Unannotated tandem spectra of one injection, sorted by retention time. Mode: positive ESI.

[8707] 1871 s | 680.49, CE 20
M/Z | 607.40 | 663.46 | 664.47 | 665.46
height | 20 | 100 | 47 | 11

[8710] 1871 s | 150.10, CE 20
M/Z | 150.10
height | 100

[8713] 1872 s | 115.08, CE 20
M/Z | 70.07 | 72.08
height | 54 | 100

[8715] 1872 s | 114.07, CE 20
M/Z | 70.07 | 114.07
height | 66 | 100

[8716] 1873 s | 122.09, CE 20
M/Z | 122.10
height | 100

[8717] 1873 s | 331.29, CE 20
M/Z | 91.06 | 149.03
height | 100 | 39

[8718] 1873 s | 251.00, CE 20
M/Z | 196.97 | 223.98 | 241.99 | 250.99
height | 60 | 100 | 75 | 47

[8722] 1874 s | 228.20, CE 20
M/Z | 67.06 | 81.07 | 83.09 | 95.09 | 109.11
height | 46 | 32 | 35 | 100 | 47

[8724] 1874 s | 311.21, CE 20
M/Z | 91.06
height | 100

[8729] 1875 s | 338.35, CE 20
M/Z | 90.06 | 338.35
height | 100 | 74

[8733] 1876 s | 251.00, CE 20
M/Z | 196.97 | 223.98 | 241.99 | 250.99
height | 58 | 100 | 65 | 54

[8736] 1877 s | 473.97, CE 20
M/Z | 464.97 | 473.97
height | 60 | 100

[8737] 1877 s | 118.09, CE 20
M/Z | 72.08
height | 100

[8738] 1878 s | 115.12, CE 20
M/Z | 70.07 | 72.08
height | 29 | 100

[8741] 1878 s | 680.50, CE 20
M/Z | 607.40 | 608.40 | 663.46 | 664.46 | 665.48
height | 15 | 13 | 100 | 43 | 15

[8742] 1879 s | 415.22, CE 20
M/Z | 119.09
height | 100

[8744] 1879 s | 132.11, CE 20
M/Z | 86.10
height | 100

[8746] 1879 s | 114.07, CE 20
M/Z | 70.07 | 114.07
height | 50 | 100

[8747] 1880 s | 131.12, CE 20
M/Z | 86.10 | 89.08
height | 100 | 25

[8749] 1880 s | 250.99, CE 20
M/Z | 196.97 | 223.98 | 242.00 | 250.99
height | 74 | 97 | 100 | 66

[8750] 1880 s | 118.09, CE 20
M/Z | 72.08
height | 100

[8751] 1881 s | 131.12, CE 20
M/Z | 86.10 | 131.12
height | 100 | 32

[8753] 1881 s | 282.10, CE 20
M/Z | 73.03 | 282.11
height | 100 | 87

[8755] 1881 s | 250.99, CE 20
M/Z | 196.97 | 223.98 | 241.99 | 250.99
height | 65 | 100 | 71 | 67

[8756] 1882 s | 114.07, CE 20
M/Z | 70.07 | 114.07
height | 73 | 100

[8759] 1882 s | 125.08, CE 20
M/Z | 125.07
height | 100

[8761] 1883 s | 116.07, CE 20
M/Z | 70.07 | 72.08
height | 28 | 100

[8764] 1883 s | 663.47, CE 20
M/Z | 663.46
height | 100

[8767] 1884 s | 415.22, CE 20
M/Z | 119.09
height | 100

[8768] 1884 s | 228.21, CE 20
M/Z | 67.06 | 81.07 | 95.09 | 109.11
height | 46 | 54 | 100 | 71

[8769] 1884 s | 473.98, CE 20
M/Z | 464.96 | 473.96
height | 52 | 100

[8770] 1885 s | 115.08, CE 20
M/Z | 70.07 | 72.08
height | 50 | 100

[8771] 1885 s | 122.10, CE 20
M/Z | 122.10
height | 100

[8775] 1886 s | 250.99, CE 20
M/Z | 196.97 | 223.98 | 241.99 | 250.99
height | 45 | 100 | 99 | 61

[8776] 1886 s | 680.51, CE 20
M/Z | 607.40 | 663.46 | 664.47 | 665.47
height | 22 | 100 | 53 | 16

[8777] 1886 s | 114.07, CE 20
M/Z | 70.07 | 114.07
height | 89 | 100

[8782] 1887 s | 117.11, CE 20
M/Z | 70.07 | 72.08
height | 30 | 100

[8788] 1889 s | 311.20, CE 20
M/Z | 91.06 | 149.03 | 311.20
height | 100 | 25 | 32

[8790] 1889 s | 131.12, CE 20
M/Z | 86.10 | 131.12
height | 100 | 23

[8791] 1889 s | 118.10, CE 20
M/Z | 72.08
height | 100

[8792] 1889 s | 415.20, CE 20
M/Z | 119.09
height | 100

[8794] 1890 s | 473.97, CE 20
M/Z | 464.97 | 473.97
height | 57 | 100

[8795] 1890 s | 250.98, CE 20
M/Z | 196.97 | 223.98 | 241.99 | 250.99
height | 61 | 100 | 84 | 53

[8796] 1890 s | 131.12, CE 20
M/Z | 86.10
height | 100

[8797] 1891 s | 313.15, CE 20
M/Z | 91.06 | 149.03 | 311.21
height | 100 | 48 | 36

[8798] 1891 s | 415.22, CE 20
M/Z | 119.09 | 135.09
height | 100 | 26

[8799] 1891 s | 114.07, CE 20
M/Z | 70.07 | 114.07
height | 62 | 100

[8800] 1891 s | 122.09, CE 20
M/Z | 122.10
height | 100

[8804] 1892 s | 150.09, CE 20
M/Z | 150.10
height | 100

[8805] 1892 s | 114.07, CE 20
M/Z | 70.07 | 114.07
height | 44 | 100

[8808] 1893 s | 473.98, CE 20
M/Z | 464.97 | 473.96
height | 78 | 100

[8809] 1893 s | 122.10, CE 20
M/Z | 122.10
height | 100

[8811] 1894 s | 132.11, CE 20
M/Z | 86.10
height | 100

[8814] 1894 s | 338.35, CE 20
M/Z | 90.06 | 338.35
height | 83 | 100

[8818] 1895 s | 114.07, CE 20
M/Z | 70.07 | 114.07
height | 100 | 67

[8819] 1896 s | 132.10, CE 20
M/Z | 86.10
height | 100

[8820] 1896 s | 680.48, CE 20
M/Z | 607.40 | 608.41 | 663.47 | 664.47 | 665.46
height | 19 | 9 | 100 | 44 | 10

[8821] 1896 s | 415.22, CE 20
M/Z | 119.09
height | 100

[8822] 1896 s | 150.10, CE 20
M/Z | 150.10
height | 100

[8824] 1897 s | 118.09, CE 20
M/Z | 72.08
height | 100

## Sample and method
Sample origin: Homo sapiens
Instrument: Bruker Impact II QqTOF
Preparation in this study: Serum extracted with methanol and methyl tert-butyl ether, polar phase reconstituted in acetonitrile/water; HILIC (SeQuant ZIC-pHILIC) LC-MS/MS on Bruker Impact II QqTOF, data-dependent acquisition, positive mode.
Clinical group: compensated NAFLD-related cirrhosis
Method: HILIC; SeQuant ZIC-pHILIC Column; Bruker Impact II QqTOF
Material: serum
Sample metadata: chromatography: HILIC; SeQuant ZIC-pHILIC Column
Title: Cirrhosis-related metabolomics study
Accession: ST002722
